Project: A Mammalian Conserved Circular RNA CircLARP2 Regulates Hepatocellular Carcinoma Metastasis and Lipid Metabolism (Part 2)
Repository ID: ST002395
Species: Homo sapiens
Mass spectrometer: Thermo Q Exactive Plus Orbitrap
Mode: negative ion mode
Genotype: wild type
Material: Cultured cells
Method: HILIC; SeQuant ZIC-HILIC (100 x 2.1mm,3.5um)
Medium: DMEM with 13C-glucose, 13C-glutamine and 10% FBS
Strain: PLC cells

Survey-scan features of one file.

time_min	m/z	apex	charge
0.63	427.087	2.8e5	-
0.63	236.040	2.8e5	-
0.63	152.059	2.6e5	-
0.63	319.135	2.5e5	-
0.63	219.039	2.2e5	-
0.63	178.859	1.7e5	-
0.63	105.019	1.7e5	-
0.63	187.861	5.1e5	-
0.63	331.055	4.2e5	-
0.63	171.006	4.0e5	-
0.63	170.941	3.9e5	-
0.63	189.858	3.3e5	-
0.63	199.038	2.6e5	-
0.63	283.115	2.5e5	-
0.63	241.012	2.0e5	-
0.63	581.047	1.6e5	-
0.63	280.105	1.5e5	-
0.64	308.077	9.5e5	-
0.64	306.070	9.1e5	-
0.64	550.087	7.1e5	-
0.64	300.049	1.8e5	-
0.64	203.799	9.8e5	-
0.64	179.077	6.0e5	-
0.64	616.161	4.7e5	1
0.64	622.181	4.5e5	1
0.64	310.064	4.4e5	1
0.64	294.050	3.9e5	1
0.64	175.063	3.4e5	-
0.64	586.064	3.1e5	-
0.64	173.057	2.9e5	-
0.64	384.102	2.7e5	-
0.64	303.050	2.5e5	-
0.64	202.047	2.5e5	-
0.64	258.038	2.3e5	-
0.64	187.072	2.3e5	-
0.64	176.067	2.0e5	-
0.64	672.135	1.9e5	-
0.64	216.018	1.7e5	-
0.64	548.080	1.6e5	-
0.64	322.074	1.6e5	-
